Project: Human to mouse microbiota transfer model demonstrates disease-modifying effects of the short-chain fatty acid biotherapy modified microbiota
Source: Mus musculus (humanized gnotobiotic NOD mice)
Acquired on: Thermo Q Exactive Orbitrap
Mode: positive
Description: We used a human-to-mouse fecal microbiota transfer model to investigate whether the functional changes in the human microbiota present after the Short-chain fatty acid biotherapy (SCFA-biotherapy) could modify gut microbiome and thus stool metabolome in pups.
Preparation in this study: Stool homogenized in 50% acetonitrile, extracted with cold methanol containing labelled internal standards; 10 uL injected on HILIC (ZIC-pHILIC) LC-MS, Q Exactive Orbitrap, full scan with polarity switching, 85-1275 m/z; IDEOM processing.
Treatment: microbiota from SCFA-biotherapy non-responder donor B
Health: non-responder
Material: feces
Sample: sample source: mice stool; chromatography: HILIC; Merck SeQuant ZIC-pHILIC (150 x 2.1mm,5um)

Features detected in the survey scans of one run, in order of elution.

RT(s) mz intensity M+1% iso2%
653 406.172 1.8e6 - -
653 333.115 1.3e6 - -
653 290.087 1.2e6 - -
654 250.129 5.5e6 - -
654 295.143 3.4e6 - -
654 147.066 3.0e6 - -
654 271.081 2.8e6 - -
654 202.119 2.6e6 - -
654 328.139 2.4e6 - -
654 214.071 2.4e6 - -
654 201.088 2.0e6 - -
654 324.111 1.8e6 - -
654 244.155 1.6e6 - -
654 208.087 1.5e6 - -
654 332.182 1.4e6 - -
655 288.144 2.9e6 - -
655 368.152 2.3e6 - -
655 421.159 2.0e6 - -
655 379.181 1.7e6 - -
655 205.119 1.6e6 - -
655 299.160 1.4e6 - -
655 278.112 1.4e6 - -
655 302.093 1.2e6 - -
655 292.074 1.1e6 - -
656 187.058 4.3e6 - -
656 384.188 2.0e6 - -
656 266.089 1.9e6 - -
656 236.150 1.7e6 - -
656 222.088 1.3e6 - -
656 467.252 1.1e6 - -
657 196.108 3.4e6 - -
657 214.108 3.3e6 - -
657 311.160 2.3e6 - -
657 255.098 1.3e6 - -
658 225.098 1.6e6 - -
659 289.113 2.9e6 - -
659 556.167 1.8e6 - -
659 305.150 1.5e6 - -
659 376.194 1.4e6 - -
659 414.140 1.4e6 - -
660 281.113 3.7e6 - -
660 410.202 1.6e6 - -
661 228.098 4.9e6 - -
661 319.150 2.9e6 - -
661 225.113 2.7e6 - -
661 265.105 2.5e6 - -
661 295.165 1.5e6 - -
661 374.217 1.4e6 - -
661 92.110 1.2e6 - -
662 178.072 3.0e6 - -
662 148.061 3.0e6 - -
662 297.181 2.7e6 - -
662 304.176 1.6e6 - -
663 243.123 4.0e6 - -
663 237.096 1.5e6 - -
663 179.107 1.5e6 - -
663 397.161 1.4e6 - -
663 172.072 1.2e6 - -
663 394.170 1.1e6 - -
663 272.125 2.6e6 - -
663 350.144 2.4e6 - -
663 332.151 2.0e6 - -
664 178.108 3.1e6 - -
664 210.077 2.6e6 - -
664 213.087 2.4e6 - -
664 359.145 2.1e6 - -
664 140.054 1.4e6 - -
665 227.114 2.8e6 - -
665 147.077 1.3e6 - -
665 422.166 1.3e6 - -
665 341.132 1.1e6 - -
666 183.075 5.9e6 - -
666 176.092 5.2e6 - -
666 184.072 4.9e6 - -
666 278.089 4.1e6 - -
666 236.067 2.9e6 - -
666 371.182 1.9e6 - -
666 387.187 1.6e6 - -
666 436.192 1.4e6 - -
666 285.144 1.3e6 - -
666 100.076 1.2e6 - -
667 214.083 2.2e6 - -
667 327.154 1.8e6 - -
667 334.093 1.8e6 - -
667 396.129 1.2e6 - -
667 440.206 1.1e6 - -
668 252.087 2.6e6 - -
668 176.129 2.4e6 - -
668 187.072 2.3e6 - -
668 118.072 2.1e6 - -
668 118.095 1.5e6 - -
668 392.166 1.5e6 - -
668 118.103 1.4e6 - -
669 289.092 4.5e6 - -
669 282.108 2.6e6 - -
669 278.150 1.6e6 - -
669 255.146 1.2e6 - -
670 412.147 3.7e6 - -
670 203.140 2.8e6 - -
670 269.112 2.8e6 - -
670 243.098 2.1e6 - -
670 209.093 1.6e6 - -
670 174.096 1.2e6 - -
671 225.082 4.7e6 19 -
671 202.108 4.1e6 - -
671 265.155 2.5e6 - -
671 298.115 2.3e6 - -
671 368.155 2.1e6 - -
671 291.107 1.3e6 - -
671 231.086 1.3e6 - -
671 180.116 1.2e6 - -
671 172.097 1.1e6 - -
671 245.186 1.1e6 - -
672 325.139 2.1e6 - -
673 204.033 5.4e6 - -
673 374.158 4.7e6 27 -
673 220.138 2.5e6 - -
673 289.174 1.7e6 - -
674 274.128 1.8e6 - -
674 292.166 1.4e6 - -
674 275.160 1.3e6 - -
674 255.108 1.1e6 - -
675 312.126 5.9e6 - -
675 246.060 5.6e6 - -
675 188.103 2.0e6 - -
675 245.161 1.4e6 - -
676 271.129 3.4e6 - -
676 236.128 3.0e6 - -
676 280.166 1.9e6 - -
676 190.072 1.5e6 - -
677 112.051 2.5e6 - -
677 195.114 2.3e6 - -
677 259.080 2.3e6 - -
677 343.198 2.1e6 - -
677 415.181 1.5e6 - -
677 353.134 1.2e6 - -
678 194.118 1.7e6 - -
678 221.114 1.1e6 - -
678 335.110 1.1e6 - -
679 151.062 5.6e6 - -
679 256.130 3.4e6 - -
679 158.093 2.6e6 - -
679 333.155 2.4e6 - -
679 361.162 1.2e6 - -
679 119.055 1.1e6 - -
679 409.173 1.1e6 - -
680 201.075 2.2e6 - -
680 309.108 1.5e6 - -
681 213.097 4.6e6 - -
681 253.119 2.5e6 - -
681 401.192 1.4e6 - -
681 153.055 1.1e6 - -
682 198.088 3.0e6 - -
682 104.053 2.9e6 - -
682 454.193 1.8e6 - -
683 357.165 4.8e6 26 -
683 152.054 4.6e6 - -
683 314.172 3.7e6 - -
683 261.181 3.3e6 - -
683 277.118 3.0e6 - -
683 267.110 2.0e6 - -
683 273.157 1.6e6 - -
683 428.178 1.2e6 - -
684 434.166 3.7e6 - -
684 296.075 1.8e6 - -
684 146.082 1.8e6 - -
684 336.192 1.5e6 - -
684 359.241 1.5e6 - -
684 263.090 1.4e6 - -
684 483.246 1.2e6 - -
684 127.039 2.2e6 - -
684 182.103 1.9e6 - -
684 352.160 1.4e6 - -
684 382.198 1.1e6 - -
685 331.235 2.6e6 - -
685 251.140 2.0e6 - -
685 344.092 1.9e6 - -
685 257.125 1.8e6 - -
686 349.161 1.7e6 - -
686 369.165 1.4e6 - -
687 186.088 2.1e6 - -
687 157.061 1.9e6 - -
687 221.093 1.4e6 - -
687 415.174 1.1e6 - -
688 380.156 4.3e6 - -
688 223.094 1.6e6 - -
689 206.067 4.5e6 - -
689 431.178 2.2e6 - -
689 241.107 1.7e6 - -
689 285.158 1.4e6 - -
689 228.048 1.4e6 - -
690 111.044 4.5e6 - -
690 224.092 2.9e6 - -
690 188.056 2.6e6 - -
690 236.150 2.0e6 - -
690 249.124 1.2e6 - -
690 321.145 1.1e6 - -
691 283.128 3.9e6 - -
691 286.106 2.8e6 - -
691 240.098 2.6e6 - -
691 173.056 1.3e6 - -
691 335.133 1.1e6 - -
692 276.144 3.6e6 - -
692 391.188 3.2e6 30 -
692 180.077 2.3e6 - -
692 331.100 1.6e6 - -
692 159.066 1.1e6 - -
693 174.077 5.3e6 19 15
693 219.087 3.1e6 - -
693 315.118 2.7e6 - -
693 329.171 1.1e6 - -
694 231.134 1.9e6 - -
694 311.155 1.7e6 - -
694 313.153 1.3e6 - -
695 158.045 3.9e6 - -
695 371.159 1.9e6 - -
695 262.149 1.4e6 - -
695 316.685 1.2e6 - -
695 317.135 1.2e6 - -
695 241.082 1.1e6 - -
695 293.114 4.2e6 25 -
695 265.657 1.4e6 - -
696 197.054 3.0e6 - -
696 329.085 2.9e6 - -
696 320.163 2.8e6 - -
696 362.144 2.0e6 - -
696 225.087 1.7e6 - -
697 186.077 5.3e6 - -
697 148.097 4.9e6 - -
697 243.134 2.5e6 - -
697 176.129 2.3e6 - -
697 305.135 2.0e6 - -
697 381.187 1.8e6 - -
697 173.129 1.3e6 - -
697 323.124 1.1e6 - -
698 140.082 2.4e6 - -
698 197.093 2.2e6 - -
698 254.114 1.6e6 - -
698 416.214 1.1e6 - -
699 130.050 3.9e6 - -
699 311.153 2.8e6 31 -
699 281.186 1.1e6 - -
700 355.162 1.6e6 - -
700 207.087 1.3e6 - -
700 340.152 1.3e6 - -
701 189.076 5.9e6 - -
701 331.129 1.5e6 - -
701 270.109 1.2e6 - -
701 226.093 1.1e6 - -
702 251.103 4.7e6 - -
702 233.113 1.9e6 - -
702 385.172 1.3e6 - -
702 290.087 1.1e6 - -
703 248.059 2.2e6 - -
703 240.123 2.1e6 - -
703 457.181 1.9e6 - -
703 255.097 1.7e6 - -
703 298.141 1.2e6 - -
704 414.203 3.5e6 27 -
704 434.227 1.9e6 - -
704 417.189 1.4e6 - -
704 397.163 1.3e6 - -
704 456.149 1.2e6 - -
705 214.108 2.1e6 - -
706 379.198 3.5e6 - -
706 346.111 3.4e6 - -
706 177.088 2.5e6 - -
706 413.192 1.9e6 - -
706 336.129 1.3e6 - -
707 324.130 3.2e6 - -
707 404.166 1.6e6 - -
707 517.275 1.3e6 - -
707 319.151 2.6e6 - -
707 127.050 2.6e6 - -
707 342.211 2.3e6 - -
707 298.129 1.3e6 - -
707 418.230 1.3e6 - -
708 227.114 2.9e6 - -
708 184.109 2.5e6 - -
708 279.108 2.5e6 - -
708 213.087 1.7e6 - -
709 306.119 4.9e6 - -
710 133.117 3.6e6 - -
710 337.161 1.9e6 - -
710 373.160 1.5e6 - -
711 264.145 1.9e6 - -
711 222.055 1.8e6 - -
711 206.045 1.8e6 - -
711 229.119 1.6e6 - -
711 314.144 1.5e6 - -
712 344.133 5.6e6 16 -
712 266.076 3.1e6 - -
712 202.119 2.8e6 - -
712 351.176 2.3e6 - -
712 198.124 1.9e6 - -
713 228.098 4.6e6 - -
713 230.139 2.4e6 - -
713 301.139 1.7e6 - -
713 295.166 1.4e6 - -
713 348.128 1.1e6 - -
714 258.133 2.7e6 - -
714 220.082 1.6e6 - -
714 348.177 1.2e6 - -
716 300.106 1.6e6 - -
716 317.161 1.5e6 - -
716 208.635 1.5e6 - -
717 238.071 4.0e6 - -
717 173.043 3.8e6 - -
717 257.113 2.5e6 - -
717 427.183 2.4e6 - -
717 389.204 1.2e6 - -
717 389.251 1.1e6 - -
718 154.050 4.4e6 - -
718 273.107 3.6e6 - -
718 347.125 3.4e6 - -
718 261.095 2.1e6 - -
718 218.139 1.7e6 - -
718 416.262 1.6e6 - -
718 386.148 1.3e6 - -
719 240.073 4.3e6 - -
719 313.153 3.1e6 - -
719 355.149 2.1e6 - -
719 294.108 1.6e6 - -
720 144.077 2.5e6 - -
720 390.138 1.2e6 - -
722 234.044 1.2e6 - -
723 288.204 4.4e6 - -
723 217.155 3.2e6 - -
723 209.139 1.6e6 - -
723 499.204 1.6e6 - -
724 285.055 2.3e6 - -
724 276.071 1.2e6 - -
725 168.066 4.9e6 - -
725 284.136 1.3e6 - -
726 289.176 1.5e6 - -
727 187.072 4.0e6 - -
727 323.653 3.2e6 28 -
727 248.125 1.6e6 - -
727 646.299 1.3e6 - -
728 204.098 1.5e6 - -
728 428.179 1.4e6 - -
728 301.152 1.1e6 - -
728 304.137 3.6e6 - -
728 363.141 3.6e6 - -
728 235.109 2.0e6 - -
728 375.236 1.1e6 - -
729 204.124 4.4e6 - -
729 281.150 2.6e6 - -
729 338.145 2.1e6 - -
729 379.208 2.0e6 - -
729 345.225 1.5e6 - -
729 401.167 1.4e6 - -
729 211.145 1.2e6 - -
729 296.113 1.2e6 - -
729 306.155 1.2e6 - -
730 131.090 4.2e6 - -
730 196.061 3.7e6 - -
730 260.197 3.5e6 - -
730 276.108 3.0e6 - -
730 287.160 2.4e6 - -
730 397.136 2.2e6 - -
730 317.084 1.4e6 - -
730 374.041 1.4e6 - -
731 271.141 2.2e6 - -
731 164.046 1.3e6 - -
732 203.103 4.5e6 - -
732 332.171 1.1e6 - -
734 411.057 2.3e6 - -
734 147.077 1.8e6 - -
734 228.033 1.6e6 - -
735 412.172 1.6e6 - -
735 355.162 1.3e6 - -
736 203.140 3.4e6 - -
736 286.143 3.0e6 - -
736 348.142 1.3e6 - -
737 289.153 5.9e6 12 -
737 254.150 3.5e6 - -
737 341.147 2.0e6 - -
737 194.632 1.3e6 - -
738 241.130 4.6e6 - -
738 233.064 3.5e6 - -
738 425.177 1.7e6 - -
738 339.115 1.5e6 - -
738 447.161 1.2e6 - -
738 328.104 1.2e6 - -
738 423.175 1.1e6 - -
738 388.256 3.0e6 - -
738 374.240 2.2e6 - -
738 371.195 2.0e6 - -
739 340.162 2.5e6 - -
740 162.076 5.4e6 - -
740 258.097 4.4e6 - -
740 280.105 2.9e6 - -
740 194.103 1.8e6 - -
740 191.111 1.6e6 - -
740 530.128 1.3e6 - -
740 317.134 1.2e6 - -
741 291.155 3.3e6 - -
741 339.154 2.2e6 - -
741 257.097 1.2e6 - -
